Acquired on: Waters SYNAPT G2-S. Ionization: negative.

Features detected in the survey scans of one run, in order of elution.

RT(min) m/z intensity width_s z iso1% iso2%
3.81 239.129 1.4e3 33 - - -
3.81 483.140 1.2e3 28 - - -
3.81 159.102 1.0e3 12 - - -
3.87 385.168 1.3e4 16 1 18 8
3.87 241.108 6.2e3 16 - - -
3.87 263.090 5.4e3 12 - - -
3.87 197.118 4.1e3 20 - - -
3.87 473.129 2.1e3 16 - - -
3.87 377.144 2.0e3 16 - - -
3.87 222.974 1.9e3 15 - - -
3.87 325.092 1.5e3 28 - - -
3.87 229.145 1.2e3 20 - - -
3.87 453.155 1.1e3 12 - - -
3.93 457.133 1.4e4 15 1 23 -
3.93 479.115 7.6e3 15 - - -
3.93 363.165 3.8e3 15 - - -
3.93 359.134 3.2e3 15 - - -
3.93 427.120 2.3e3 20 - - -
3.93 183.103 2.0e3 20 - - -
3.93 245.139 1.7e3 28 - - -
3.93 495.110 1.7e3 15 - - -
3.93 431.151 1.1e3 32 - - -
4.01 425.145 6.3e3 28 - - -
4.01 389.218 1.4e3 25 - - -
4.01 227.129 1.2e3 20 - - -
4.01 201.022 1.2e3 12 - - -
4.06 383.170 9.7e3 20 - - -
4.06 655.234 3.9e3 25 - - -
4.06 451.157 3.2e3 28 - - -
4.06 401.181 2.7e3 16 - - -
4.06 287.149 2.4e3 20 - - -
4.20 315.146 1.0e3 13 - - -
4.28 485.165 3.5e4 28 1 24 -
4.28 187.097 2.1e4 15 - - -
4.28 209.079 1.3e4 12 1 10 -
4.28 507.148 9.9e3 32 - - -
4.28 532.148 5.9e3 15 - - -
4.28 125.097 4.1e3 12 - - -
4.28 277.066 2.1e3 12 - - -
4.28 554.130 1.9e3 15 - - -
4.28 321.155 1.2e3 16 - - -
4.34 396.112 8.1e3 20 1 22 -
4.34 411.201 1.6e3 20 - - -
4.34 399.128 1.5e3 48 - - -
4.39 373.150 7.2e3 20 - - -
4.39 153.092 2.4e3 20 - - -
4.47 344.077 4.9e4 13 1 18 -
4.47 284.056 4.6e4 13 1 13 -
4.47 337.138 3.2e4 16 - - -
4.47 326.067 1.8e4 13 - - -
4.47 240.066 1.1e4 13 - - -
4.47 244.062 1.0e4 13 - - -
4.47 243.124 8.0e3 12 - - -
4.47 300.087 4.8e3 21 - - -
4.47 265.105 3.2e3 20 - - -
4.47 157.014 3.0e3 16 - - -
4.47 389.145 2.2e3 20 - - -
4.47 403.196 1.9e3 32 - - -
4.47 473.113 1.7e3 25 - - -
4.47 225.113 1.4e3 16 - - -
4.47 411.127 1.3e3 16 - - -
4.47 327.108 1.3e3 20 - - -
4.53 269.151 6.1e5 13 1 12 1
4.53 345.155 1.8e5 16 1 15 -
4.53 413.142 1.5e4 16 1 20 -
4.53 251.140 1.2e4 13 - - -
4.53 145.062 1.1e4 16 - - -
4.53 385.185 1.1e4 21 1 18 -
4.53 368.080 1.0e4 20 - - -
4.53 127.052 5.8e3 13 - - -
4.53 375.165 3.4e3 16 - - -
4.53 481.129 2.0e3 35 1 18 -
4.53 453.173 1.4e3 43 - - -
4.53 443.154 1.2e3 32 - - -
4.61 441.172 1.6e4 16 - - -
4.61 347.171 1.1e4 25 - - -
4.61 405.176 4.9e3 25 1 20 -
4.61 267.122 3.7e3 23 - - -
4.61 495.222 3.5e3 20 - - -
4.61 340.085 1.9e3 13 - - -
4.61 445.206 1.3e3 21 - - -
4.61 431.192 1.3e3 16 - - -
4.61 655.232 1.3e3 25 - - -
4.61 427.157 1.2e3 16 - - -
4.67 383.153 5.3e3 28 - - -
4.67 201.023 4.6e3 25 - - -
4.67 425.181 4.4e3 16 - - -
4.75 273.043 1.5e4 12 - - -
4.81 345.155 3.5e4 16 1 17 -
4.81 413.142 5.4e3 20 - - -
4.81 383.170 4.8e3 20 - - -
4.81 372.111 1.4e3 23 - - -
4.86 411.072 5.2e3 15 - - -
4.86 375.164 1.4e3 15 - - -
4.94 199.097 3.3e3 20 - - -
4.94 130.966 1.9e3 96 - - -
4.94 137.097 1.3e3 20 - - -
4.94 387.202 1.2e3 20 - - -
4.94 180.973 9.8e2 89 - - -
5.00 398.127 1.4e4 23 1 18 -
5.00 387.165 4.1e3 16 - - -
5.00 162.023 1.8e3 23 - - -
5.00 455.153 1.4e3 21 - - -
5.00 195.913 1.1e3 88 - - -
5.08 433.206 4.5e3 16 1 17 -
5.08 219.063 4.3e3 25 - - -
5.08 425.180 3.3e3 20 - - -
5.14 243.124 1.8e4 16 1 12 -
5.14 265.105 1.0e4 20 1 10 -
5.14 199.134 7.3e3 25 - - -
5.14 477.102 4.1e3 20 - - -
5.14 229.017 4.0e3 12 - - -
5.14 361.149 2.7e3 16 - - -
5.14 333.092 1.6e3 16 - - -
5.21 385.185 3.1e3 36 - - -
5.27 396.111 2.0e3 20 - - -
5.27 198.113 1.0e3 20 - - -
5.41 285.044 1.8e4 16 - - -
5.41 174.956 5.2e3 108 - - -
5.41 112.986 3.0e3 96 - - -
5.41 481.243 1.9e3 20 - - -
5.41 248.960 1.8e3 92 - - -
5.47 199.097 1.1e4 16 1 12 -
5.47 221.079 7.8e3 28 1 13 -
5.47 101.941 1.1e3 92 - - -
5.54 473.144 2.1e4 16 - - -
5.54 145.931 2.4e3 136 - - -
5.54 239.902 1.9e3 99 - - -
5.54 235.926 1.3e3 108 - - -
5.54 475.149 1.3e3 16 - - -
5.54 539.249 1.2e3 23 - - -
5.54 289.066 1.1e3 53 - - -
5.60 439.159 3.9e4 13 - - -
5.60 543.279 2.2e4 16 - - -
5.60 461.141 1.2e4 13 - - -
5.60 383.133 1.9e3 25 - - -
5.60 441.165 1.7e3 32 - - -
5.68 155.107 3.6e3 35 - - -
5.68 377.180 3.4e3 15 - - -
5.68 243.123 3.1e3 15 - - -
5.68 431.182 3.0e3 12 - - -
5.68 365.067 1.3e3 25 1 32 -
5.68 445.187 1.3e3 20 - - -
5.68 313.107 1.1e3 31 - - -
5.68 449.199 1.1e3 31 - - -
5.74 385.149 5.3e3 16 - - -
5.74 401.144 3.5e3 16 1 20 -
5.74 388.168 1.4e3 28 - - -
5.74 455.152 1.3e3 20 - - -
5.80 347.170 3.8e3 20 - - -
5.80 383.168 2.0e3 20 - - -
5.80 415.155 9.9e2 23 - - -
5.87 269.150 7.5e4 20 - - -
5.87 145.062 1.1e4 20 - - -
5.87 398.127 2.8e3 20 - - -
5.93 429.211 8.6e3 17 - - -
5.93 475.175 6.6e3 17 - - -
5.93 537.232 2.5e3 25 1 33 -
5.93 457.167 1.7e3 17 - - -
5.93 489.195 1.0e3 13 - - -
6.01 609.250 1.8e4 17 1 29 -
6.01 427.159 1.5e4 28 - - -
6.01 543.271 1.4e4 25 - - -
6.01 445.206 1.0e4 17 1 26 -
6.01 389.180 7.6e3 49 - - -
6.01 453.138 6.8e3 20 - - -
6.01 677.238 4.0e3 24 - - -
6.01 477.211 3.7e3 20 - - -
6.01 271.155 2.2e3 28 - - -
6.01 531.278 1.8e3 25 - - -
6.01 269.175 1.1e3 33 - - -
6.07 479.202 1.8e4 20 1 22 -
6.07 317.123 9.9e3 17 - - -
6.07 201.113 9.8e3 17 - - -
6.07 453.173 5.9e3 20 - - -
6.07 361.176 5.3e3 33 - - -
6.07 213.022 4.2e3 25 - - -
6.07 223.095 3.7e3 20 - - -
6.07 439.160 2.9e3 28 - - -
6.07 419.182 2.8e3 15 - - -
6.07 513.231 2.4e3 28 - - -
6.07 435.216 2.0e3 28 - - -
6.07 115.003 1.2e3 29 - - -
6.15 383.153 9.3e3 15 1 28 -
6.15 477.233 5.1e3 20 - - -
6.15 361.150 4.0e3 15 - - -
6.15 431.227 3.6e3 15 1 21 -
6.15 377.181 3.1e3 15 - - -
6.15 412.205 2.8e3 15 - - -
6.15 259.181 2.5e3 12 - - -
6.15 476.155 2.0e3 37 1 25 -
6.15 429.136 2.0e3 33 - - -
6.15 403.160 1.9e3 15 - - -
6.15 532.285 1.8e3 24 - - -
6.15 443.190 1.8e3 37 - - -
6.15 411.164 1.7e3 28 - - -
6.15 499.216 1.6e3 20 - - -
6.15 185.118 1.5e3 20 - - -
6.15 346.168 1.2e3 44 - - -
6.21 539.249 4.9e5 17 1 25 -
6.21 541.263 2.1e5 17 1 24 -
6.21 462.176 6.8e4 20 1 23 6
6.21 175.025 1.4e4 53 1 9 -
6.21 407.191 1.4e4 20 1 19 -
6.21 179.108 4.7e3 20 - - -
6.21 447.222 4.4e3 17 - - -
6.21 501.184 3.9e3 33 1 28 -
6.21 431.191 3.4e3 40 - - -
6.21 509.275 2.0e3 12 - - -
6.21 641.185 1.8e3 28 - - -
6.21 269.139 1.8e3 15 - - -
6.21 509.237 1.7e3 17 - - -
6.21 271.121 1.7e3 37 - - -
6.21 409.149 1.4e3 20 - - -
6.21 359.134 1.2e3 20 - - -
6.21 313.108 1.1e3 45 - - -
6.27 425.181 4.9e4 15 1 21 -
6.27 213.113 2.1e4 17 - - -
6.27 385.168 1.2e4 15 1 18 56
6.27 447.163 9.7e3 24 - - -
6.27 235.095 8.0e3 20 - - -
6.27 530.163 6.2e3 29 - - -
6.27 267.123 5.7e3 29 - - -
6.27 527.285 3.3e3 29 1 32 -
6.27 155.108 3.3e3 20 - - -
6.27 503.248 2.1e3 20 - - -
6.27 293.150 1.5e3 29 - - -
6.27 513.269 1.4e3 17 - - -
6.27 246.075 1.3e3 29 - - -
6.27 390.184 1.3e3 49 - - -
6.35 525.268 1.5e4 17 1 33 -
6.35 522.233 9.1e3 17 - - -
6.35 529.264 6.3e3 20 1 33 -
6.35 385.149 6.0e3 17 1 16 -
6.35 327.144 2.6e3 20 - - -
6.35 273.170 2.5e3 20 - - -
6.35 593.255 2.4e3 29 - - -
6.35 169.123 2.4e3 13 - - -
6.35 423.129 1.5e3 25 - - -
6.35 209.118 1.1e3 33 - - -
6.41 352.085 5.2e5 12 1 14 -
6.41 481.243 1.7e5 17 1 22 -
6.41 272.129 1.2e5 12 1 16 -
6.41 283.166 2.4e4 21 - - -
6.41 276.160 1.5e4 32 - - -
6.41 549.230 1.3e4 17 - - -
6.41 319.139 1.2e4 32 - - -
6.41 145.062 4.2e3 29 - - -
6.41 257.139 2.8e3 17 - - -
6.41 445.189 2.4e3 36 - - -
6.41 165.092 2.2e3 36 - - -
6.41 617.215 2.1e3 29 - - -
6.41 405.175 2.0e3 17 - - -
6.41 255.160 9.7e2 29 - - -
6.49 511.289 7.2e3 25 - - -
6.49 162.023 3.4e3 36 - - -
6.49 497.239 3.4e3 17 - - -
6.49 269.139 3.2e3 20 - - -
6.49 193.090 3.1e3 20 - - -
6.49 317.159 2.5e3 20 - - -
6.49 424.143 2.4e3 29 - - -
6.49 425.143 1.3e3 45 - - -
6.49 430.215 1.2e3 57 - - -
6.49 403.196 1.2e3 62 - - -
6.49 377.217 1.1e3 17 - - -
6.49 471.222 1.1e3 21 - - -
6.55 479.227 1.8e4 17 1 25 -
6.55 433.207 1.5e4 12 - - -
6.55 429.175 9.4e3 17 1 26 -
6.55 411.202 8.8e3 17 - - -
6.55 523.253 4.9e3 29 - - -
6.55 476.191 4.5e3 15 - - -
6.55 225.113 4.2e3 32 - - -
6.55 455.190 4.0e3 12 1 21 -
6.55 331.140 2.6e3 29 - - -
6.55 549.193 2.3e3 29 - - -
6.55 457.206 2.2e3 29 1 46 -
6.55 497.165 2.1e3 13 - - -
6.55 247.095 2.0e3 32 - - -
6.55 539.285 1.9e3 37 - - -
6.55 488.192 1.8e3 32 - - -
6.55 461.217 1.8e3 29 - - -
6.55 399.126 1.3e3 32 - - -
6.55 417.175 1.2e3 45 - - -
6.63 509.274 1.3e4 15 1 28 -
6.63 505.264 1.0e4 20 1 30 -
6.63 413.180 7.8e3 15 1 18 -
6.63 295.166 6.8e3 12 - - -
6.63 415.197 6.0e3 32 1 18 -
6.63 329.160 5.3e3 20 - - -
6.63 483.257 5.3e3 15 1 27 -
6.63 215.129 4.9e3 12 - - -
6.63 401.181 4.7e3 25 - - -
6.63 464.300 4.1e3 29 - - -
6.63 511.252 3.4e3 29 - - -
6.63 643.369 2.3e3 25 - - -
6.63 577.261 2.1e3 12 - - -
6.63 491.210 2.0e3 24 - - -
6.63 483.184 1.9e3 29 - - -
6.63 490.207 1.7e3 12 - - -
6.63 367.212 1.6e3 20 - - -
6.63 497.200 1.5e3 37 - - -
6.63 367.104 1.3e3 20 - - -
6.63 507.223 1.0e3 29 - - -
6.69 305.160 4.8e5 12 - - -
6.69 565.300 7.9e3 17 1 28 -
6.69 113.024 7.6e3 69 - - -
6.69 341.124 7.4e3 15 - - -
6.69 453.174 5.6e3 20 - - -
6.69 441.175 5.1e3 33 1 32 -
6.69 529.264 4.8e3 17 - - -
6.69 300.127 4.8e3 17 - - -
6.69 363.165 4.4e3 20 - - -
6.69 281.141 3.9e3 15 - - -
6.69 411.238 3.8e3 24 - - -
6.69 469.206 3.4e3 17 - - -
6.69 463.233 3.2e3 17 - - -
6.69 441.137 3.1e3 24 - - -
6.69 465.248 2.7e3 17 - - -
6.69 365.123 2.5e3 17 - - -
6.69 581.297 2.0e3 17 - - -
6.69 181.123 1.2e3 20 - - -
6.69 587.282 1.1e3 32 - - -
6.69 415.160 1.0e3 40 - - -
6.74 526.247 4.6e4 15 1 29 -
6.74 427.196 1.2e4 15 1 26 -
6.74 343.139 1.1e4 24 1 16 -
6.74 583.310 6.1e3 20 - - -
6.74 411.126 5.9e3 24 1 16 -
6.74 435.222 3.5e3 20 - - -
6.74 495.183 2.6e3 24 - - -
6.74 465.174 2.0e3 12 - - -
6.74 167.108 1.9e3 37 - - -
6.74 311.168 1.1e3 37 - - -
6.82 227.129 1.1e4 12 - - -
6.82 462.285 5.6e3 17 1 34 -
6.82 481.205 4.4e3 17 1 25 -
6.82 249.111 4.2e3 12 - - -
6.82 459.222 1.8e3 33 - - -
6.82 299.186 1.1e3 65 - - -
6.82 349.202 1.1e3 21 - - -
6.88 331.176 1.2e6 17 1 14 -
6.88 399.163 7.6e4 17 - - -
6.88 567.315 4.7e4 17 - - -
6.88 613.357 3.1e4 17 - - -
6.88 495.222 2.6e3 17 - - -
6.88 313.165 2.5e3 28 - - -
6.96 511.289 9.5e4 13 - - -
6.96 345.154 3.7e4 17 - - -
6.96 417.212 2.6e4 17 1 20 -
6.96 367.157 1.7e4 21 - - -
6.96 267.123 8.6e3 13 - - -
6.96 497.274 7.2e3 17 - - -
6.96 439.194 5.5e3 17 1 23 -
6.96 169.123 5.5e3 17 - - -
6.96 446.290 5.3e3 21 - - -
6.96 579.277 5.1e3 21 - - -
6.96 413.142 4.9e3 17 - - -
6.96 280.621 4.8e3 37 2 40 -
6.96 461.238 3.5e3 20 - - -
6.96 441.211 2.3e3 20 - - -
6.96 333.155 2.1e3 21 - - -
6.96 330.138 1.9e3 24 - - -
6.96 146.960 1.5e3 21 - - -
6.96 483.220 1.1e3 21 - - -
7.02 391.196 4.2e4 20 - - -
7.02 443.155 4.1e4 12 - - -
7.02 384.184 2.1e4 25 - - -
7.02 469.225 1.2e4 25 - - -
7.02 465.137 1.2e4 12 - - -
7.02 229.144 9.3e3 20 - - -
7.02 528.261 8.9e3 32 - - -
7.02 193.035 6.0e3 17 - - -
7.02 415.216 2.6e3 13 - - -
7.02 251.127 2.5e3 20 - - -
7.02 463.232 2.4e3 25 - - -
7.02 343.175 1.5e3 24 - - -
7.02 550.242 1.4e3 37 - - -
7.10 465.248 3.8e5 12 - - -
7.10 533.235 3.7e4 20 1 1 -
7.10 471.241 7.6e3 37 1 26 -
7.10 389.180 5.5e3 20 - - -
7.10 287.611 3.3e3 25 2 34 -
7.10 431.226 3.3e3 15 1 31 -
7.10 241.145 2.5e3 15 - - -
7.10 455.227 1.9e3 20 - - -
7.10 213.149 1.8e3 28 - - -
7.10 627.371 1.7e3 25 1 29 -
7.10 288.616 1.7e3 32 2 37 -
7.10 345.191 1.6e3 24 - - -
7.10 463.253 1.1e3 24 - - -
7.16 378.100 3.7e4 20 - - -
7.16 298.144 8.0e3 15 - - -
7.16 487.253 5.1e3 17 - - -
7.16 499.289 1.9e3 28 1 32 -
7.16 353.232 1.8e3 20 - - -
7.16 238.077 1.3e3 36 2 30 -
7.16 253.144 9.8e2 33 - - -
7.22 369.173 8.6e4 15 - - -
7.22 607.347 5.6e3 15 - - -
